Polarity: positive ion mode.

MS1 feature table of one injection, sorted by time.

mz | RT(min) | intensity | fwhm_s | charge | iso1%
595.613 | 14.71 | 1.1e1 | 4 | - | -
648.647 | 14.71 | 1.1e1 | 8 | - | -
466.451 | 14.71 | 1.1e1 | 6 | - | -
138.988 | 14.72 | 1.5e1 | 4 | - | -
592.600 | 14.72 | 1.4e1 | 5 | - | -
635.632 | 14.72 | 1.2e1 | 8 | - | -
483.277 | 14.72 | 1.1e1 | 3 | - | -
657.585 | 14.72 | 5.1e0 | 4 | - | -
245.890 | 14.73 | 3.0e1 | 14 | - | -
485.305 | 14.73 | 1.6e1 | 5 | - | -
470.482 | 14.73 | 1.2e1 | 2 | - | -
110.022 | 14.74 | 1.3e1 | 5 | - | -
533.508 | 14.74 | 8.8e0 | 7 | - | -
142.994 | 14.75 | 2.1e1 | 5 | - | -
482.473 | 14.75 | 1.5e1 | 3 | - | -
506.273 | 14.75 | 1.2e1 | 6 | - | -
140.963 | 14.75 | 1.2e1 | 5 | - | -
186.991 | 14.76 | 3.2e1 | 8 | - | -
605.582 | 14.76 | 6.9e0 | 4 | - | -
145.961 | 14.77 | 3.2e1 | 14 | - | -
637.307 | 14.77 | 2.6e1 | 3 | - | -
564.554 | 14.77 | 1.9e1 | 7 | - | -
102.096 | 14.77 | 1.0e1 | 3 | - | -
600.551 | 14.77 | 7.4e0 | 2 | - | -
270.602 | 14.77 | 5.1e0 | 4 | - | -
508.487 | 14.78 | 2.1e1 | 6 | - | -
487.373 | 14.78 | 8.1e0 | 4 | - | -
540.549 | 14.79 | 1.8e1 | 9 | - | -
574.555 | 14.79 | 1.2e1 | 4 | - | -
580.225 | 14.79 | 1.0e1 | 4 | - | -
505.272 | 14.80 | 2.8e1 | 4 | - | -
566.581 | 14.80 | 1.9e1 | 8 | - | -
654.314 | 14.80 | 5.1e0 | 6 | - | -
504.467 | 14.81 | 1.4e1 | 6 | - | -
638.329 | 14.81 | 1.3e1 | 4 | - | -
640.616 | 14.81 | 5.1e0 | 5 | - | -
450.419 | 14.81 | 8.1e0 | 6 | - | -
186.984 | 14.82 | 2.9e1 | 4 | - | -
520.487 | 14.82 | 2.1e1 | 7 | - | -
608.629 | 14.83 | 2.2e1 | 4 | - | -
505.261 | 14.83 | 2.2e1 | 5 | - | -
576.573 | 14.83 | 1.5e1 | 4 | - | -
137.965 | 14.83 | 1.0e1 | 7 | - | -
639.661 | 14.83 | 6.1e0 | 4 | - | -
286.921 | 14.84 | 2.1e1 | 6 | - | -
534.516 | 14.84 | 1.8e1 | 6 | - | -
690.696 | 14.84 | 8.1e0 | 4 | - | -
115.969 | 14.85 | 2.9e1 | 29 | - | -
485.292 | 14.85 | 1.7e1 | 3 | - | -
568.587 | 14.85 | 1.6e1 | 7 | - | -
354.938 | 14.85 | 7.1e0 | 3 | - | -
282.287 | 14.86 | 4.1e1 | 7 | - | -
468.466 | 14.86 | 2.0e1 | 2 | - | -
646.654 | 14.86 | 1.3e1 | 5 | - | -
590.596 | 14.86 | 9.2e0 | 3 | - | -
665.711 | 14.86 | 5.1e0 | 6 | - | -
594.596 | 14.87 | 2.1e1 | 7 | - | -
580.600 | 14.87 | 1.9e1 | 6 | - | -
496.479 | 14.87 | 1.8e1 | 5 | - | -
610.651 | 14.87 | 1.3e1 | 4 | - | -
485.507 | 14.87 | 8.1e0 | 7 | - | -
149.024 | 14.87 | 7.4e0 | 5 | - | -
636.655 | 14.87 | 1.5e1 | 4 | - | -
102.130 | 14.87 | 1.2e1 | 4 | - | -
114.021 | 14.87 | 8.1e0 | 8 | - | -
495.492 | 14.88 | 1.2e1 | 5 | - | -
614.578 | 14.88 | 1.1e1 | 3 | - | -
167.998 | 14.88 | 7.1e0 | 4 | - | -
574.551 | 14.89 | 1.6e1 | 7 | - | -
182.195 | 14.89 | 1.3e1 | 3 | - | -
554.554 | 14.89 | 1.2e1 | 4 | - | -
602.570 | 14.89 | 1.1e1 | 6 | - | -
505.450 | 14.89 | 6.1e0 | 6 | - | -
564.555 | 14.90 | 1.7e1 | 5 | - | -
100.966 | 14.90 | 1.3e1 | 4 | - | -
466.439 | 14.90 | 1.3e1 | 3 | - | -
485.301 | 14.90 | 1.2e1 | 2 | - | -
565.550 | 14.90 | 1.1e1 | 4 | - | -
507.278 | 14.91 | 2.9e1 | 5 | - | -
141.963 | 14.91 | 2.7e1 | 7 | - | -
285.919 | 14.91 | 1.0e1 | 4 | - | -
125.979 | 14.91 | 7.9e0 | 5 | - | -
624.644 | 14.92 | 1.9e1 | 5 | - | -
113.967 | 14.92 | 1.3e1 | 7 | - | -
521.507 | 14.92 | 8.1e0 | 5 | - | -
271.104 | 14.92 | 7.0e0 | 2 | - | -
482.479 | 14.92 | 2.4e1 | 3 | - | -
145.963 | 14.93 | 4.1e1 | 6 | - | -
115.972 | 14.93 | 3.2e1 | 6 | - | -
100.961 | 14.93 | 1.3e1 | 4 | - | -
102.097 | 14.93 | 9.1e0 | 4 | - | -
241.888 | 14.94 | 2.2e1 | 5 | - | -
646.622 | 14.94 | 1.6e1 | 6 | - | -
114.016 | 14.94 | 1.4e1 | 8 | - | -
591.591 | 14.94 | 1.1e1 | 4 | - | -
494.480 | 14.95 | 2.1e1 | 5 | - | -
588.559 | 14.95 | 2.0e1 | 4 | - | -
636.641 | 14.95 | 1.7e1 | 4 | - | -
507.285 | 14.96 | 2.5e1 | 9 | - | -
110.020 | 14.96 | 2.2e1 | 6 | - | -
550.545 | 14.96 | 1.7e1 | 5 | - | -
103.960 | 14.96 | 1.1e1 | 6 | - | -
480.465 | 14.97 | 2.1e1 | 4 | - | -
102.135 | 14.97 | 1.8e1 | 9 | - | -
188.990 | 14.97 | 5.1e0 | 5 | - | -
548.521 | 14.98 | 2.3e1 | 6 | - | -
622.635 | 14.98 | 2.2e1 | 7 | - | -
313.921 | 14.98 | 1.5e1 | 4 | - | -
492.460 | 14.98 | 1.5e1 | 4 | - | -
215.897 | 14.98 | 8.6e0 | 7 | - | -
481.452 | 14.98 | 8.1e0 | 4 | - | -
549.526 | 14.98 | 1.5e1 | 13 | - | -
109.524 | 14.98 | 9.1e0 | 3 | - | -
153.128 | 14.98 | 6.1e0 | 7 | - | -
541.220 | 14.99 | 2.4e1 | 6 | - | -
576.550 | 14.99 | 2.1e1 | 10 | - | -
505.267 | 14.99 | 1.9e1 | 3 | - | -
649.674 | 14.99 | 5.1e0 | 5 | - | -
145.961 | 15.00 | 4.4e1 | 11 | - | -
101.512 | 15.00 | 3.4e1 | 7 | - | -
592.594 | 15.00 | 2.4e1 | 7 | - | -
606.605 | 15.00 | 2.2e1 | 7 | - | -
183.968 | 15.00 | 1.1e1 | 4 | - | -
536.523 | 15.01 | 2.8e1 | 10 | - | -
241.896 | 15.01 | 2.6e1 | 4 | - | -
535.512 | 15.01 | 1.4e1 | 6 | - | -
583.610 | 15.01 | 9.1e0 | 6 | - | -
579.551 | 15.02 | 1.3e1 | 6 | - | -
136.023 | 15.02 | 7.4e0 | 4 | - | -
522.518 | 15.03 | 2.9e1 | 4 | - | -
510.511 | 15.03 | 2.7e1 | 4 | - | -
524.536 | 15.03 | 2.6e1 | 9 | - | -
552.555 | 15.03 | 2.4e1 | 4 | - | -
156.999 | 15.03 | 1.3e1 | 4 | - | -
470.484 | 15.03 | 1.2e1 | 4 | - | -
465.275 | 15.03 | 2.2e1 | 4 | - | -
508.290 | 15.03 | 1.3e1 | 5 | - | -
182.199 | 15.04 | 1.7e1 | 5 | - | -
523.506 | 15.04 | 1.6e1 | 3 | - | -
215.901 | 15.04 | 1.2e1 | 9 | - | -
452.441 | 15.04 | 8.1e0 | 6 | - | -
295.894 | 15.04 | 7.1e0 | 5 | - | -
338.347 | 15.05 | 2.2e1 | 9 | - | -
591.577 | 15.05 | 1.8e1 | 4 | - | -
498.503 | 15.05 | 1.5e1 | 7 | - | -
102.511 | 15.05 | 1.4e1 | 6 | - | -
580.210 | 15.05 | 6.1e0 | 4 | - | -
453.799 | 15.06 | 2.4e1 | 6 | - | -
560.529 | 15.06 | 2.1e1 | 5 | - | -
137.973 | 15.06 | 2.0e1 | 6 | - | -
110.023 | 15.07 | 2.5e1 | 14 | - | -
512.535 | 15.07 | 2.2e1 | 6 | - | -
624.653 | 15.07 | 2.0e1 | 7 | - | -
658.654 | 15.07 | 1.6e1 | 8 | - | -
103.966 | 15.07 | 1.6e1 | 4 | - | -
105.960 | 15.07 | 7.1e0 | 5 | - | -
165.992 | 15.08 | 3.2e1 | 6 | - | -
634.634 | 15.08 | 2.1e1 | 4 | - | -
113.966 | 15.08 | 1.2e1 | 4 | - | -
508.496 | 15.09 | 3.2e1 | 11 | - | -
185.989 | 15.09 | 2.0e1 | 4 | - | -
525.528 | 15.09 | 1.8e1 | 5 | - | -
467.294 | 15.09 | 1.5e1 | 4 | - | -
637.332 | 15.09 | 1.5e1 | 10 | - | -
664.664 | 15.09 | 1.4e1 | 6 | - | -
456.452 | 15.09 | 9.1e0 | 5 | - | -
717.695 | 15.09 | 8.1e0 | 5 | - | -
247.871 | 15.09 | 7.1e0 | 4 | - | -
223.998 | 15.09 | 4.4e1 | 5 | - | -
165.996 | 15.09 | 3.8e1 | 9 | - | -
138.983 | 15.09 | 3.5e1 | 21 | - | -
101.511 | 15.09 | 3.0e1 | 43 | - | -
114.020 | 15.09 | 2.5e1 | 17 | - | -
241.890 | 15.09 | 2.2e1 | 5 | - | -
588.561 | 15.09 | 2.1e1 | 6 | - | -
514.545 | 15.09 | 1.1e1 | 3 | - | -
524.518 | 15.10 | 3.7e1 | 11 | - | -
102.095 | 15.10 | 1.5e1 | 4 | - | -
513.523 | 15.10 | 1.3e1 | 3 | - | -
100.960 | 15.11 | 2.2e1 | 4 | - | -
480.468 | 15.11 | 1.7e1 | 4 | - | -
532.504 | 15.12 | 2.0e1 | 3 | - | -
215.894 | 15.12 | 1.2e1 | 5 | - | -
246.885 | 15.12 | 1.1e1 | 4 | - | -
447.273 | 15.12 | 1.0e1 | 7 | - | -
589.575 | 15.12 | 9.1e0 | 4 | - | -
111.823 | 15.12 | 4.1e0 | 6 | - | -
562.541 | 15.13 | 4.3e1 | 8 | - | -
552.572 | 15.13 | 2.8e1 | 3 | - | -
608.616 | 15.13 | 2.7e1 | 8 | - | -
146.982 | 15.13 | 2.6e1 | 8 | - | -
167.991 | 15.13 | 1.8e1 | 6 | - | -
102.130 | 15.13 | 1.1e1 | 5 | - | -
256.274 | 15.13 | 6.1e0 | 5 | - | -
548.524 | 15.14 | 2.9e1 | 6 | - | -
580.583 | 15.14 | 2.4e1 | 3 | - | -
117.966 | 15.14 | 2.2e1 | 17 | - | -
494.827 | 15.14 | 2.0e1 | 7 | - | -
470.478 | 15.14 | 1.5e1 | 4 | - | -
125.975 | 15.14 | 1.2e1 | 9 | - | -
508.509 | 15.14 | 2.9e1 | 4 | - | -
579.574 | 15.14 | 1.7e1 | 7 | - | -
674.659 | 15.14 | 1.3e1 | 5 | - | -
170.104 | 15.14 | 8.1e0 | 5 | - | -
111.286 | 15.14 | 6.1e0 | 5 | - | -
180.013 | 15.14 | 5.8e0 | 3 | - | -
532.493 | 15.15 | 2.3e1 | 4 | - | -
622.638 | 15.15 | 2.3e1 | 4 | - | -
153.964 | 15.15 | 7.1e0 | 5 | - | -
111.980 | 15.15 | 5.6e0 | 5 | - | -
566.576 | 15.16 | 3.4e1 | 4 | - | -
101.513 | 15.16 | 3.4e1 | 11 | - | -
534.514 | 15.16 | 3.2e1 | 5 | - | -
576.558 | 15.16 | 2.5e1 | 8 | - | -
540.563 | 15.16 | 2.4e1 | 4 | - | -
570.611 | 15.16 | 1.0e1 | 3 | - | -
493.470 | 15.16 | 8.1e0 | 4 | - | -
536.529 | 15.17 | 3.1e1 | 12 | - | -
453.791 | 15.17 | 2.7e1 | 5 | - | -
153.130 | 15.17 | 5.2e0 | 5 | - | -
381.218 | 15.17 | 5.1e0 | 4 | - | -
141.963 | 15.18 | 3.7e1 | 4 | - | -
621.627 | 15.18 | 1.5e1 | 3 | - | -
563.539 | 15.18 | 1.5e1 | 4 | - | -
640.595 | 15.18 | 1.4e1 | 5 | - | -
302.914 | 15.18 | 1.4e1 | 6 | - | -
686.670 | 15.18 | 1.3e1 | 4 | - | -
112.092 | 15.18 | 9.7e0 | 3 | - | -
105.959 | 15.18 | 8.1e0 | 5 | - | -
282.295 | 15.18 | 5.1e0 | 6 | - | -
145.964 | 15.19 | 4.1e1 | 10 | - | -
546.509 | 15.19 | 2.4e1 | 10 | - | -
506.475 | 15.19 | 1.8e1 | 6 | - | -
678.677 | 15.19 | 1.7e1 | 3 | - | -
314.914 | 15.19 | 8.1e0 | 4 | - | -
606.601 | 15.20 | 3.7e1 | 8 | - | -
568.598 | 15.20 | 2.7e1 | 4 | - | -
492.475 | 15.20 | 1.9e1 | 3 | - | -
650.668 | 15.20 | 1.9e1 | 4 | - | -
715.200 | 15.20 | 1.7e1 | 4 | - | -
511.512 | 15.20 | 1.2e1 | 4 | - | -
136.024 | 15.20 | 1.1e1 | 7 | - | -
580.221 | 15.20 | 9.2e0 | 4 | - | -
710.669 | 15.20 | 8.1e0 | 6 | - | -
131.535 | 15.20 | 7.4e0 | 5 | - | -
101.014 | 15.20 | 3.7e1 | 25 | - | -
525.539 | 15.20 | 1.3e1 | 5 | - | -
301.157 | 15.20 | 1.0e1 | 6 | - | -
639.188 | 15.20 | 8.1e0 | 5 | - | -
391.290 | 15.20 | 7.1e0 | 3 | - | -
523.513 | 15.21 | 1.5e1 | 8 | - | -
471.349 | 15.21 | 1.0e1 | 4 | - | -
483.471 | 15.21 | 1.0e1 | 4 | - | -
604.587 | 15.22 | 3.2e1 | 5 | - | -
100.964 | 15.22 | 2.6e1 | 21 | - | -
207.019 | 15.22 | 1.0e1 | 5 | - | -
478.468 | 15.22 | 8.4e0 | 4 | - | -
358.834 | 15.22 | 6.1e0 | 8 | - | -
638.672 | 15.23 | 2.3e1 | 7 | - | -
623.632 | 15.23 | 2.2e1 | 4 | - | -
183.968 | 15.23 | 1.8e1 | 5 | - | -
224.998 | 15.23 | 1.4e1 | 8 | - | -
649.644 | 15.23 | 1.2e1 | 6 | - | -
555.586 | 15.23 | 1.1e1 | 4 | - | -
552.558 | 15.24 | 3.1e1 | 10 | - | -
509.503 | 15.24 | 1.0e1 | 3 | - | -
102.103 | 15.24 | 9.8e0 | 4 | - | -
536.541 | 15.25 | 3.5e1 | 6 | - | -
550.546 | 15.25 | 3.5e1 | 7 | - | -
578.576 | 15.25 | 3.4e1 | 12 | - | -
520.493 | 15.25 | 2.3e1 | 9 | - | -
582.616 | 15.25 | 2.2e1 | 3 | - | -
674.672 | 15.25 | 2.1e1 | 4 | - | -
113.520 | 15.25 | 1.2e1 | 3 | - | -
157.089 | 15.25 | 7.1e0 | 7 | - | -
451.788 | 15.25 | 6.7e0 | 4 | - | -
111.124 | 15.25 | 6.1e0 | 3 | - | -
496.497 | 15.25 | 3.0e1 | 10 | - | -
590.582 | 15.25 | 2.8e1 | 13 | - | -
577.568 | 15.25 | 2.1e1 | 8 | - | -
595.621 | 15.25 | 1.6e1 | 4 | - | -
617.588 | 15.25 | 1.4e1 | 4 | - | -
111.776 | 15.25 | 6.1e0 | 3 | - | -
566.567 | 15.26 | 3.5e1 | 5 | - | -
453.799 | 15.26 | 2.6e1 | 4 | - | -
596.615 | 15.26 | 2.3e1 | 4 | - | -
117.970 | 15.26 | 1.8e1 | 6 | - | -
313.914 | 15.26 | 1.8e1 | 5 | - | -
622.635 | 15.27 | 3.3e1 | 6 | - | -
142.997 | 15.27 | 3.2e1 | 13 | - | -
624.646 | 15.27 | 2.7e1 | 10 | - | -
634.645 | 15.27 | 2.5e1 | 5 | - | -
494.812 | 15.27 | 1.9e1 | 7 | - | -
664.693 | 15.28 | 1.6e1 | 3 | - | -
170.101 | 15.28 | 5.1e0 | 5 | - | -
338.346 | 15.29 | 3.8e1 | 16 | - | -
592.587 | 15.29 | 3.7e1 | 5 | - | -
548.532 | 15.29 | 3.6e1 | 8 | - | -
608.629 | 15.29 | 3.5e1 | 4 | - | -
568.591 | 15.29 | 2.9e1 | 4 | - | -
453.791 | 15.29 | 2.8e1 | 7 | - | -
508.500 | 15.29 | 2.6e1 | 2 | - | -
103.962 | 15.29 | 2.2e1 | 14 | - | -
927.266 | 15.29 | 2.1e1 | 4 | - | -
688.686 | 15.29 | 1.6e1 | 6 | - | -
521.493 | 15.29 | 1.6e1 | 9 | - | -
109.525 | 15.29 | 8.9e0 | 4 | - | -
582.606 | 15.30 | 2.7e1 | 4 | - | -
528.561 | 15.30 | 1.7e1 | 4 | - | -
185.992 | 15.30 | 1.6e1 | 3 | - | -
623.645 | 15.30 | 1.5e1 | 5 | - | -
391.298 | 15.30 | 9.7e0 | 4 | - | -
114.021 | 15.31 | 2.5e1 | 5 | - | -
110.022 | 15.31 | 2.0e1 | 31 | - | -
619.604 | 15.31 | 1.6e1 | 6 | - | -
147.943 | 15.31 | 7.1e0 | 5 | - | -
145.962 | 15.31 | 4.1e1 | 5 | - | -
534.512 | 15.31 | 3.4e1 | 5 | - | -
546.519 | 15.31 | 2.5e1 | 5 | - | -
168.000 | 15.31 | 1.4e1 | 4 | - | -
570.505 | 15.31 | 1.2e1 | 5 | - | -
124.965 | 15.31 | 9.2e0 | 5 | - | -
665.703 | 15.31 | 8.8e0 | 4 | - | -
592.578 | 15.32 | 3.4e1 | 5 | - | -
574.546 | 15.32 | 2.4e1 | 7 | - | -
611.649 | 15.32 | 1.8e1 | 6 | - | -
113.521 | 15.32 | 1.6e1 | 4 | - | -
481.463 | 15.32 | 9.1e0 | 3 | - | -
594.593 | 15.33 | 3.7e1 | 6 | - | -
146.986 | 15.33 | 3.1e1 | 29 | - | -
656.611 | 15.33 | 1.5e1 | 5 | - | -
136.029 | 15.33 | 9.4e0 | 6 | - | -
699.651 | 15.33 | 7.1e0 | 2 | - | -
125.969 | 15.33 | 5.9e0 | 7 | - | -
245.885 | 15.34 | 4.5e1 | 5 | - | -
482.473 | 15.34 | 2.4e1 | 5 | - | -
609.605 | 15.34 | 2.2e1 | 8 | - | -
680.698 | 15.34 | 1.7e1 | 9 | - | -
558.522 | 15.34 | 1.7e1 | 5 | - | -
112.967 | 15.34 | 9.6e0 | 4 | - | -
105.957 | 15.34 | 8.2e0 | 5 | - | -
566.579 | 15.35 | 4.4e1 | 14 | - | -
554.562 | 15.35 | 4.1e1 | 7 | - | -
622.625 | 15.35 | 3.3e1 | 5 | - | -
522.512 | 15.36 | 4.2e1 | 7 | - | -
496.499 | 15.36 | 3.1e1 | 8 | - | -
138.984 | 15.36 | 2.6e1 | 5 | - | -
572.529 | 15.36 | 1.9e1 | 7 | - | -
427.310 | 15.36 | 1.8e1 | 3 | - | -
518.485 | 15.36 | 1.8e1 | 7 | - | -
495.480 | 15.36 | 1.4e1 | 7 | - | -
689.687 | 15.36 | 1.0e1 | 4 | - | -
560.524 | 15.36 | 3.4e1 | 17 | - | -
137.972 | 15.36 | 1.8e1 | 6 | - | -
178.997 | 15.36 | 1.0e1 | 5 | - | -
685.655 | 15.36 | 1.0e1 | 5 | - | -
671.631 | 15.36 | 8.1e0 | 5 | - | -
511.524 | 15.37 | 1.6e1 | 8 | - | -
728.697 | 15.37 | 1.2e1 | 4 | - | -
928.263 | 15.37 | 1.2e1 | 3 | - | -
508.500 | 15.38 | 3.3e1 | 4 | - | -
286.916 | 15.38 | 1.8e1 | 8 | - | -
285.922 | 15.38 | 1.2e1 | 6 | - | -
207.019 | 15.38 | 8.1e0 | 3 | - | -
512.522 | 15.39 | 4.2e1 | 7 | - | -
590.573 | 15.39 | 3.3e1 | 3 | - | -
604.588 | 15.39 | 3.1e1 | 5 | - | -
256.922 | 15.39 | 2.3e1 | 5 | - | -
544.509 | 15.39 | 1.9e1 | 7 | - | -
102.134 | 15.39 | 1.7e1 | 4 | - | -
497.506 | 15.39 | 1.5e1 | 4 | - | -
702.714 | 15.39 | 1.4e1 | 4 | - | -
541.196 | 15.39 | 5.1e0 | 5 | - | -
632.631 | 15.40 | 3.3e1 | 4 | - | -
604.598 | 15.40 | 3.3e1 | 5 | - | -
165.998 | 15.40 | 3.2e1 | 11 | - | -
647.630 | 15.40 | 1.6e1 | 3 | - | -
569.586 | 15.40 | 1.6e1 | 4 | - | -
102.094 | 15.40 | 1.4e1 | 6 | - | -
124.973 | 15.40 | 9.1e0 | 4 | - | -
576.555 | 15.41 | 4.4e1 | 13 | - | -
498.518 | 15.41 | 2.9e1 | 14 | - | -
534.505 | 15.41 | 2.8e1 | 4 | - | -
650.667 | 15.41 | 2.7e1 | 6 | - | -
644.638 | 15.41 | 2.2e1 | 5 | - | -
605.604 | 15.41 | 2.1e1 | 5 | - | -
646.653 | 15.41 | 2.1e1 | 4 | - | -
494.812 | 15.41 | 2.0e1 | 4 | - | -
484.496 | 15.41 | 1.8e1 | 5 | - | -
535.502 | 15.41 | 1.5e1 | 6 | - | -
670.635 | 15.41 | 1.0e1 | 4 | - | -
675.676 | 15.41 | 1.0e1 | 4 | - | -
630.599 | 15.42 | 2.4e1 | 22 | - | -
609.628 | 15.42 | 2.3e1 | 7 | - | -
549.527 | 15.42 | 2.2e1 | 3 | - | -
686.661 | 15.42 | 1.5e1 | 6 | - | -
700.553 | 15.42 | 6.1e0 | 5 | - | -
620.621 | 15.42 | 4.2e1 | 21 | - | -
618.604 | 15.42 | 3.6e1 | 9 | - | -
676.667 | 15.42 | 2.3e1 | 5 | - | -
